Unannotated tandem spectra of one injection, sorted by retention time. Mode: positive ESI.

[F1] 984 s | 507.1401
m/z: 122.9621,465.3370,184.1561,104.0770,435.2910,367.2220,88.1081,124.0050,412.2220,379.1410,447.2591,74.0330,428.4741,491.1620,472.3790,490.4150,323.0710,353.6670,81.0581,68.9591,428.1100,149.0161
Rel. Int.: 1000,533,505,500,375,371,261,242,240,227,139,129,113,91,89,87,60,59,57,55,53,53

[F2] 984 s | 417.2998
m/z: 149.0681,68.9721,149.9510,71.0181,56.9881,383.2390,83.0390,119.0450,142.0760,85.0841,119.9830,95.0970,70.0330,382.2780,285.3560,123.1540,362.0950,400.2130,84.0750,86.0290,109.0460,125.0820
Rel. Int.: 1000,530,452,378,353,224,208,192,177,172,170,157,142,140,139,120,108,92,89,81,79,76

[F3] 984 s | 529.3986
m/z: 527.3760,133.0540,89.0250,184.0480,104.0960,327.1060,134.0621,177.0740,328.0920,509.4220,90.0771,284.2890,239.0521,178.1360,100.1340,85.0710,510.2840,71.0511,87.1241,202.1381,283.0160,56.9750
Rel. Int.: 1000,729,698,573,412,283,246,219,215,135,90,60,59,55,52,51,51,50,49,48,45,44

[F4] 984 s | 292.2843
m/z: 89.0230,56.9740,107.0650,71.0230,85.0421,202.0831,158.8971,274.1421,109.1330,148.9030,102.0340,84.0200,86.0790,275.2050,208.0661,122.0241,74.0901,250.1520,264.0800,166.1871,174.9810,83.0001
Rel. Int.: 1000,731,700,442,291,74,64,62,60,52,47,45,44,43,41,38,37,37,36,35,34,33

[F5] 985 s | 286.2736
m/z: 258.2740,268.2420,57.0150,240.1980,62.0890,72.0080,71.0360,201.0680,269.9240,85.1011,86.0290,135.0810,125.1120,215.0740,57.9471,198.0831,144.9811,68.9760,97.0640,230.1630,90.0191,84.0751
Rel. Int.: 1000,429,126,89,81,70,54,50,44,40,28,25,25,21,20,19,18,17,16,16,15,13

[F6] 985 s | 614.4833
m/z: 133.0511,89.0400,415.3140,177.1550,71.0910,103.9990,87.0881,597.5520,596.4100,117.0790,221.0330,292.1400,357.1120,371.2591,131.0241,283.3010,101.0520,568.3040,88.0670,167.0431,271.2491,578.3821
Rel. Int.: 1000,991,333,281,74,65,58,58,55,52,49,46,46,42,40,35,34,32,30,27,26,26

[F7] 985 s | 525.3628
m/z: 469.2120,104.0721,184.0141,186.1010,185.0600,105.0680,507.4240,337.0160,239.0300,413.0950,465.2900,187.0620,83.0411,482.2380,106.1441,141.0740,393.1001,159.0720,489.2640,464.0750,295.0840,174.8540
Rel. Int.: 1000,979,933,607,520,501,416,270,241,200,156,146,135,128,125,72,61,58,56,48,48,48

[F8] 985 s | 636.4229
m/z: 582.3050,526.2410,184.0611,581.2740,525.2280,185.0640,393.0880,337.0710,394.1190,186.0350,470.1541,469.1081,338.0770,147.1330
Rel. Int.: 1000,335,286,120,115,104,67,60,56,53,37,25,24,10

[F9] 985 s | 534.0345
m/z: 490.0091,104.1240,475.1620,475.5240,240.0560,224.9920,239.1121,327.0950,299.9750,221.1790,226.0241,299.0211,105.0310,86.0641,123.0400,222.1700,73.0330,516.4030,184.0360,187.0710,146.9320,159.0400
Rel. Int.: 1000,582,443,298,173,141,119,117,115,109,100,99,80,75,71,70,62,55,54,49,48,46

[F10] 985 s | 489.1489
m/z: 348.3760,359.2060,105.0590,411.1030,433.1790,346.3841,123.0001,471.3311,347.4160,303.0901,377.1230,415.2050,61.9670,119.1310,419.0140,317.2881,319.0821,95.0770,136.0340,74.0930,83.0580,392.9970
Rel. Int.: 1000,548,344,306,306,264,236,226,224,168,165,128,94,80,65,49,45,39,38,37,37,33

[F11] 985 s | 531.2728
m/z: 473.3180,104.1251,74.0421,119.1011,184.0831,86.0971,146.9651,327.3130,186.0870,185.0880,471.3390,105.0971,381.3120,120.1130,514.4291,133.0121,100.1120,339.2410,187.0780
Rel. Int.: 1000,652,125,96,78,71,62,58,48,44,39,34,33,32,26,16,14,14,11

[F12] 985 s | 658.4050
m/z: 475.3830,599.4421,184.1171,133.0640,86.0610,89.0360,146.8820,177.0450,453.3550,598.9811,118.9950,641.4520,95.1081,86.9430,474.3070,600.4300,459.1600,459.5391,441.3330,476.3271
Rel. Int.: 1000,676,171,135,130,118,66,55,34,29,23,23,19,18,16,16,16,15,12,10

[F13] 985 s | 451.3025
m/z: 85.0780,148.9120,89.0410,70.9610,133.0500,56.9070,69.0970,239.0901,435.2600,82.9800,125.0701,162.8960,150.9940,434.3151,141.0251,142.0180,58.9220,96.9970,123.0480,143.0900,177.1460,417.2940
Rel. Int.: 1000,893,804,742,700,474,374,316,231,218,180,171,170,168,158,156,136,135,134,132,125,122

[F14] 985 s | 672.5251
m/z: 89.0601,133.0331,184.1160,134.0290,90.0760,177.1350,461.2860,460.2940,91.0590,178.0670,615.3650,491.3291,135.0360,86.9681,178.9450,267.0710,459.3350,221.0811,131.1170,473.3630,265.2120,239.1910
Rel. Int.: 1000,938,520,352,274,261,204,121,117,112,95,78,71,59,45,37,36,34,32,32,28,26

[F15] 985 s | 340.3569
m/z: 340.3560,283.2730,282.2620,84.0930,69.0340,56.9501,284.1480,83.1021,95.0551,81.0831,54.9790,71.0421,121.1091,66.9871,85.0551,98.0890,96.0051,135.0761,149.0820,110.1380,57.9471,111.1171
Rel. Int.: 1000,952,250,150,119,110,110,92,90,85,68,59,53,50,44,41,41,39,36,33,33,33

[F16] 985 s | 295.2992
m/z: 225.0401,73.0090,91.0431,226.9971,56.9421,95.0680,109.1240,239.1640,81.0890,277.2420,123.1090,68.9741,221.1310,83.0500,97.1090,85.0860,193.1280,175.1360,67.0681,55.0060,133.0650,253.0891
Rel. Int.: 1000,219,210,157,97,47,35,34,32,31,29,28,26,25,21,19,18,16,16,15,15,13

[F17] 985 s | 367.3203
m/z: 197.0190,310.2470,102.0220,349.2970,311.0900,95.1030,85.0910,84.1010,109.0750,135.1681,68.9401,254.9561,57.0121,309.2050,81.0820,121.1280,59.0240,103.0021,111.1250,71.0850,67.0550,123.1461
Rel. Int.: 1000,327,179,124,121,63,63,60,57,51,51,49,47,45,42,42,38,36,34,32,31,30

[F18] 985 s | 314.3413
m/z: 91.0660,92.1030,225.1131,54.9170,148.9890,81.0540,149.9691,57.0460,226.0650,99.1021,296.2180,85.0341,70.9640,83.0960,97.0890,79.0851,95.0221,123.0890,258.0261,62.0501,111.1421,224.1970
Rel. Int.: 1000,663,593,474,445,287,281,108,73,68,55,51,43,42,42,41,36,32,30,29,28,27

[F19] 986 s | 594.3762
m/z: 184.1790,535.2620,104.1430,453.3020,576.6641,481.3170,559.5130,270.1941,146.9290,541.3091,133.0660,97.1081,165.0420,478.3960,295.2260,175.0520,492.4050,123.1621,478.0660,463.1970,577.4180,427.2090
Rel. Int.: 1000,73,54,45,39,28,26,25,23,20,20,20,20,19,18,16,16,16,15,15,15,14

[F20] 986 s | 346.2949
m/z: 237.1510,219.2230,81.0481,311.2870,135.0670,95.0350,83.1130,97.1270,56.9540,111.1070,66.9850,149.0780,109.0820,107.1220,54.9691,123.0960,93.0770,102.0851,137.1430,99.0251,71.0680,163.0540
Rel. Int.: 1000,836,796,790,677,636,611,592,591,436,398,382,339,335,297,297,264,235,234,219,204,192

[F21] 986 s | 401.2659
m/z: 401.2610,312.2810,383.2960,345.0620,341.2600,85.0270,121.1301,355.2551,108.9680,56.9320,123.0930,68.9990,271.0041,119.0370,311.1190,81.0290,285.1151,111.0290,149.0491,117.0450,83.0591,365.1710
Rel. Int.: 1000,135,110,57,56,52,52,48,42,41,40,34,33,33,33,32,32,26,26,25,25,23

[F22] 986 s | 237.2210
m/z: 69.0461,122.0881,83.0170,163.9771,95.0481,182.1541,56.9580,81.0230,97.1320,84.1010,78.9910,221.1490,136.1060,69.9310,67.0460,81.9660,109.1301,121.1291,209.9840,111.1151,220.1840,70.9550
Rel. Int.: 1000,821,790,593,588,518,509,455,426,377,362,351,349,338,330,324,281,279,279,240,219,209

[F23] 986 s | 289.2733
m/z: 57.0241,71.1021,191.1530,187.1010,85.0461,243.0901,111.0270,99.0190,120.9770,139.0240,215.1220,95.0950,233.0681,89.1130,107.0660,271.3091,145.0700,69.0980,201.0920,247.1650,80.9960,44.9001
Rel. Int.: 1000,505,419,392,352,336,294,263,256,250,242,207,189,186,182,181,180,174,163,147,139,138

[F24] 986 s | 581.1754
m/z: 412.1300,197.0211,411.1120,526.2261,198.0681,123.0721,336.9911,470.1230,340.0700,104.0710,529.4761,393.2470,338.1130,511.3391,394.2211,392.8380,354.1280,469.1251,423.7531,82.8931,526.9290,486.1521
Rel. Int.: 1000,760,541,347,341,150,96,90,86,53,53,52,49,42,38,38,36,35,33,28,28,28

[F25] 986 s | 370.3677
m/z: 311.3240,300.0750,149.0600,166.9980,150.0090,168.0641,85.0690,298.9710,314.2321,328.1560,282.0020,165.0070,57.0391,121.1620,335.2640,356.7610,352.3380,308.2850,91.0000,81.0171,86.0330,71.1010
Rel. Int.: 1000,555,392,363,284,210,145,136,121,96,93,77,77,75,72,62,60,53,49,49,48,47

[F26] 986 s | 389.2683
m/z: 149.0000,71.0581,166.9630,69.0051,123.1310,202.1111,56.9911,143.0670,333.2161,95.1020,329.1790,371.3540,81.0220,111.0931,285.0870,102.0600,299.1561,165.1060,89.0351,184.1500,129.0550,284.7050
Rel. Int.: 1000,115,107,104,91,82,74,60,56,56,55,55,52,52,49,41,38,35,34,34,34,33

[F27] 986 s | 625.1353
m/z: 239.1250,225.1030,220.9901,240.1050,295.1221,296.1010,226.1100,222.0531,299.0330,166.9971,300.0340,370.1180,148.9670,369.1581,565.3450,73.0700,313.1810,226.9540,314.1390,607.3830,91.1050,149.9391
Rel. Int.: 1000,848,707,701,628,522,467,465,402,386,348,322,305,285,241,143,131,129,124,100,97,96

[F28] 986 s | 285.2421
m/z: 56.9521,269.0110,143.1210,71.0270,95.1190,69.0561,80.9790,145.0181,144.0560,123.1590,98.9591,243.1551,84.0380,267.0121,85.0810,109.1000,133.1600,142.1180,54.9620,97.1310,83.0770,225.1750
Rel. Int.: 1000,767,459,413,379,329,322,320,309,302,295,295,286,283,277,276,265,258,239,214,210,209

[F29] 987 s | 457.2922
m/z: 308.3101,315.2070,89.0360,127.0971,120.9820,165.0711,181.0231,70.9670,133.1620,316.1500,352.1920,396.3951,441.3220,203.2340,81.0660,291.1981,85.1091,194.1460,88.0510,152.9730,102.0430,247.1591
Rel. Int.: 1000,352,162,159,134,131,125,117,117,96,91,89,87,85,78,76,72,72,68,62,59,58

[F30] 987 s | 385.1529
m/z: 227.0450,225.0230,331.0870,241.0600,225.9910,223.0560,327.2291,239.1360,301.0830,148.9281,166.9870,299.0840,73.0381,275.1100,369.2630,90.9790,221.1500,297.1630,240.0300,358.7950,95.0220,228.9850
Rel. Int.: 1000,548,423,367,305,298,288,268,236,230,207,188,184,184,170,162,147,141,127,124,99,94

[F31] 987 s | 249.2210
m/z: 56.9281,160.9821,193.1111,151.0420,109.0970,80.9570,123.0730,95.0530,118.0561,68.9871,111.0550,135.0161,137.0360,231.1821,121.0720,162.9350,92.9850,149.1611,58.9470,189.1611,147.0560,133.0361
Rel. Int.: 1000,771,657,622,580,562,557,546,517,508,481,456,400,329,308,303,301,293,283,259,243,227

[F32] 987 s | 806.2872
m/z: 184.0621,788.1910,788.5190,87.1171,623.5131,86.0910,224.2041,622.5620,788.9870,103.9550,161.0281,437.1281,602.3150,97.0790,716.1060,570.3130,665.4890,474.2210,747.4351,292.0790,797.5220,328.1551
Rel. Int.: 1000,502,385,175,133,73,72,70,67,61,49,44,44,44,44,43,42,42,42,42,41,40

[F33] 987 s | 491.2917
m/z: 436.2201,380.1451,363.2420,362.1111,379.1451,419.2520,324.1300,323.0820,346.3080,146.8470,435.2950,475.2791,361.1390,307.1341,306.1541,86.0490,418.2560,433.3010,194.1570,102.1330,149.0021,304.9441
Rel. Int.: 1000,889,484,398,391,387,333,231,180,176,163,157,155,88,88,85,83,57,57,51,46,46

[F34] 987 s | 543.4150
m/z: 184.0741,104.0960,525.4540,86.0530,484.2720,360.1950,258.0910,483.3000,271.9250,105.1100,466.2260,59.9900,146.9360,184.8030
Rel. Int.: 1000,860,198,64,63,28,28,18,14,13,12,12,10,10

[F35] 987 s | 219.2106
m/z: 95.0421,140.9821,77.0120,105.0510,121.1261,93.0340,135.1530,81.0821,107.1200,149.0450,79.0210,66.9811,177.1040,162.9760,109.1140,203.0780,56.9860,68.9980,55.0080,123.0810,201.1300,97.0721
Rel. Int.: 1000,319,197,149,97,63,59,52,49,39,36,31,31,31,24,19,18,17,16,14,14,14

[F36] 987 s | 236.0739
m/z: 218.9940,141.0621,95.0860,56.9811,180.0380,58.0381,104.0000,55.9970,179.0760,105.0220,218.0860,76.9690,135.0530,176.1480,158.9140,219.8100,83.1010,59.0140,81.0900,101.9250,148.0591,123.0900
Rel. Int.: 1000,496,441,322,218,104,90,89,80,76,75,65,44,31,31,31,31,29,28,26,25,24

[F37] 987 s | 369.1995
m/z: 299.0030,149.0271,167.0201,313.1490,85.0270,327.0010,281.0700,225.0320,91.0701,56.9740,73.0311,164.0271,283.0620,351.1371,164.9801,256.9460,97.1200,109.0660,70.9750,162.9970,81.0020,119.0510
Rel. Int.: 1000,919,854,398,260,200,159,77,74,70,56,56,53,30,27,21,21,20,17,17,16,16

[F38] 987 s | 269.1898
m/z: 99.1000,54.9720,57.0271,69.0191,251.2171,213.0750,83.0901,95.0530,71.0720,109.0771,199.0661,111.1140,209.1250,123.1490,171.1130,85.0500,107.1031,121.1070,66.9381,195.1241,125.0460,135.0590
Rel. Int.: 1000,396,353,307,304,270,238,219,164,153,147,144,133,108,107,106,106,105,97,97,95,93

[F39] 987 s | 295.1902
m/z: 225.0500,90.9921,72.9840,227.0441,56.9851,95.0741,133.1190,239.1720,81.0810,123.0990,83.0371,97.0260,277.2290,228.9380,109.1230,221.0331,85.0370,137.1130,74.9871,249.1360,149.1001,54.9160
Rel. Int.: 1000,235,221,184,84,39,24,24,23,23,23,22,22,22,21,21,19,17,15,14,13,12

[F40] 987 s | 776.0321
m/z: 280.2310,510.9810,715.9180,542.9061,384.7330,468.9240,483.9680,514.7480,579.1150,94.9901,426.8590,515.8351,254.2891,578.7930,553.0051,399.7121,442.0710,262.0510,565.0120,606.1230,526.8920,656.8901
Rel. Int.: 1000,588,558,481,420,372,289,252,248,231,228,228,211,210,205,202,191,155,154,149,144,132

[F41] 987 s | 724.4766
m/z: 184.0050,88.0841,541.3931,270.3150,690.4540,563.3000,665.3430,86.0350,222.0371,653.6420,395.3121,125.0160,576.4651,632.3771,123.0170,519.1890,489.2281,675.3850,102.1010,117.1120,385.3531,706.1920
Rel. Int.: 1000,318,230,144,76,59,57,38,30,29,26,25,23,22,19,18,16,16,15,14,13,13

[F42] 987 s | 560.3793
m/z: 397.3640,102.0891,413.3411,285.3021,315.1750,185.1261,270.2600,104.1301,85.0170,187.0230,111.0600,443.3400,67.0420,502.2681,123.1071,501.3110,85.9480,133.0720,525.3790,128.9880,297.2540,211.2231
Rel. Int.: 1000,641,345,330,236,208,158,142,80,65,54,49,45,41,36,36,33,29,29,28,28,27

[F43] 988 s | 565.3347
m/z: 506.2851,435.3560,419.4060,419.0340,270.3140,394.1400,169.0731,336.9060,196.9861,119.1170,319.1121,123.1580,74.1060,86.0460,102.1230,511.3310,395.3781,146.9230,397.3030,487.3350,437.2750,133.1030
Rel. Int.: 1000,637,501,220,211,189,154,141,130,121,120,110,100,91,91,90,86,81,69,65,65,64

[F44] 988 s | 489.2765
m/z: 359.0830,433.2271,303.1130,348.3841,411.1711,415.1931,105.0061,377.1530,271.2610,375.2491,346.3950,319.1510,123.0310,347.2770,471.3000,270.2910,61.8990,119.0590,73.9460,418.9640,321.1091,95.0830
Rel. Int.: 1000,443,403,371,140,136,135,119,97,89,88,84,83,64,59,58,37,24,23,22,19,18

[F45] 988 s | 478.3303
m/z: 383.3141,184.0620,371.1591,337.3741,86.0890,241.0150,117.0291,301.1310,239.0540,227.0550,166.9840,225.0440,222.0291,223.0120,419.2640,220.9830,341.3530,299.1551,149.0310,382.2610,381.2950,296.9171
Rel. Int.: 1000,901,411,405,379,361,347,333,330,326,267,262,255,231,218,216,213,212,187,167,157,155

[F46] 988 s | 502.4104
m/z: 443.3490,308.3460,104.1441,459.2241,88.0601,86.0531,133.1270,89.0560,396.3890,359.2361,441.2300,291.2461,361.3000,164.9800,440.2420,270.3370,339.2700,238.2030,484.3280,485.2780,177.1350,121.0430
Rel. Int.: 1000,914,444,255,123,79,73,63,57,50,49,44,41,40,39,39,29,28,27,27,26,26

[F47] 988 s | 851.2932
m/z: 270.2550,306.1771,320.3381,582.2020,270.8711,223.2060,122.9970,744.9090,95.1160,655.3961,733.0991,647.0720,83.0591,184.0920,581.8730,485.1480,85.0981,110.8811,104.0990,782.3721,131.0850,277.1471
Rel. Int.: 1000,155,151,144,132,114,109,107,106,94,89,86,84,81,80,80,76,74,71,71,69,67

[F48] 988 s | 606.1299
m/z: 183.9621,563.8630,104.1211,588.9060,270.2361,521.8200,415.3830,560.2790,571.3630,532.4190,476.7350,202.0281,142.0011,589.2510,588.2750,477.2610,350.9710,415.8880,119.0540,123.0891,468.4871,506.2020
Rel. Int.: 1000,686,562,519,479,342,272,271,243,206,204,200,180,175,171,169,163,161,159,158,154,148

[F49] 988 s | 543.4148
m/z: 485.3441,104.1320,184.0840,86.1230,526.4100,146.9290,339.3711,185.0420,397.2981,359.1590,361.3420,133.0880,89.0180,71.0090,164.9781,271.3271,59.9530,486.1410,88.0570
Rel. Int.: 1000,994,557,108,99,77,65,47,26,19,17,15,13,12,12,11,11,11,10

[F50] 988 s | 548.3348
m/z: 184.0491,104.1431,407.3080,530.3970,270.3181,505.3640,487.2990,333.3061,86.0930,119.0411,258.0860,365.2371,59.9470,389.4261,471.3061,133.0580,124.9960
Rel. Int.: 1000,739,238,192,144,118,100,87,74,44,27,23,19,15,14,14,13

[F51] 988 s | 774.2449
m/z: 252.2200,278.2570,260.0990,296.1820,184.1000,200.2160,253.1550,508.8671,154.0671,182.0971,168.0781,466.9431,239.2660,95.0700,270.2331,512.7620,140.1470,186.0671,540.9590,81.0580,97.0080,238.1811
Rel. Int.: 1000,735,304,205,190,126,117,111,107,82,80,77,75,70,67,66,65,63,62,61,61,58

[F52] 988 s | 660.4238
m/z: 184.0650,270.2760,86.1220,271.2851,477.3521,71.0221,89.0720,124.9640
Rel. Int.: 1000,252,44,24,19,15,12,12

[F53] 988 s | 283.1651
m/z: 142.0990,88.1171,54.9250,56.9981,69.0141,83.0321,121.1261,95.0971,71.0151,135.0540,81.1161,85.0920,111.1411,149.1051,109.1230,93.0300,107.1250,125.1131,247.2680,163.1180,147.0760,139.1001
Rel. Int.: 1000,385,126,91,69,62,55,54,52,41,36,35,32,32,30,26,23,22,21,21,20,18

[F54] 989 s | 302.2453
m/z: 99.0331,102.1300,123.1510,202.1440,213.1020,54.9641,80.9910,56.9621,284.2290,141.0310,69.0010,267.1070,256.1470,162.1150,144.9470,95.0700,97.0900,149.0791,163.1991,93.0621,109.0610,133.0690
Rel. Int.: 1000,457,253,194,179,139,106,96,90,79,76,71,64,55,54,52,52,47,46,42,42,40

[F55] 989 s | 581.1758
m/z: 413.1460,197.0490,382.7751,424.7740,411.9991,466.8671,198.0150,341.3401,199.0610,123.1630,411.0480,216.1551,354.9351,102.0861,184.0210,432.6651,565.3120,412.4331,509.1850,476.2400,155.0451,201.0430
Rel. Int.: 1000,849,810,766,659,561,542,412,354,340,328,318,233,212,211,208,203,198,193,191,191,174

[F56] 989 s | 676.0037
m/z: 552.0140,509.9151,467.9500,383.7410,425.8290,198.1320,355.7500,81.0971,440.8260,398.8070,524.8970,482.9220,184.2390,95.0980,155.1710,584.0701,510.3811,399.8420,270.2301,183.9050,356.8990,523.9990
Rel. Int.: 1000,716,699,652,583,579,391,319,294,271,254,246,224,224,160,136,126,103,94,90,89,88

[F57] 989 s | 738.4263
m/z: 184.0330,270.2761,222.1341,86.0640,436.2641,124.9101,85.0380,509.4340,574.2930,576.9680,354.0610,282.0731,271.0831,550.4420,535.3521,649.5480,394.3820,328.3070,341.1711,667.6150,679.3710,112.9971
Rel. Int.: 1000,557,44,38,37,33,30,30,30,25,24,23,23,22,20,18,18,17,17,17,16,15

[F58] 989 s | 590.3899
m/z: 427.3270,159.0600,381.3021,133.0200,291.2450,89.0201,308.2630,102.0820,185.0310,184.0410,104.1350,177.1331,165.0450,203.0120,299.1871,247.2570,573.2380,130.0381,123.1030,147.0571,209.0951,119.0841
Rel. Int.: 1000,960,877,639,402,393,332,299,286,210,176,175,160,134,117,112,110,109,108,103,102,98

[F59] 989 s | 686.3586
m/z: 270.3140,271.3330,119.0800,669.4000,184.0880,571.4791,613.2980,120.0400,369.1760,431.1320,355.1000,358.9131,357.1550,361.1170,417.3560,557.0260,225.0341,85.0441,136.1481,360.8040,71.1011,360.0171
Rel. Int.: 1000,213,156,124,99,91,75,66,63,47,40,40,36,26,23,23,23,22,21,21,20,20

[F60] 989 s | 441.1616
m/z: 341.3630,381.3550,159.0791,99.0291,265.2650,340.3160,56.9411,109.1210,81.0270,83.0561,97.0670,352.0651,284.3271,247.2191,69.0711,121.0871,301.2970,123.1070,135.1400,283.2910,300.3180,85.0730
Rel. Int.: 1000,812,760,474,394,282,197,189,189,182,182,175,170,167,164,158,151,124,116,110,95,92

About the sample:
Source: Homo sapiens
MS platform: Orbitrap Eclipse
Study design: Lipidomics of NIST SRM 1950 reference plasma was used to test a capillary LC/nanoelectrospray method on an Orbitrap Tribrid instrument. MS/MS acquisition in the Orbitrap analyzer was compared with acquisition in the quadrupole linear ion trap (QLT), each in triplicate.
Method: MS/MS in quadrupole linear ion trap
Material: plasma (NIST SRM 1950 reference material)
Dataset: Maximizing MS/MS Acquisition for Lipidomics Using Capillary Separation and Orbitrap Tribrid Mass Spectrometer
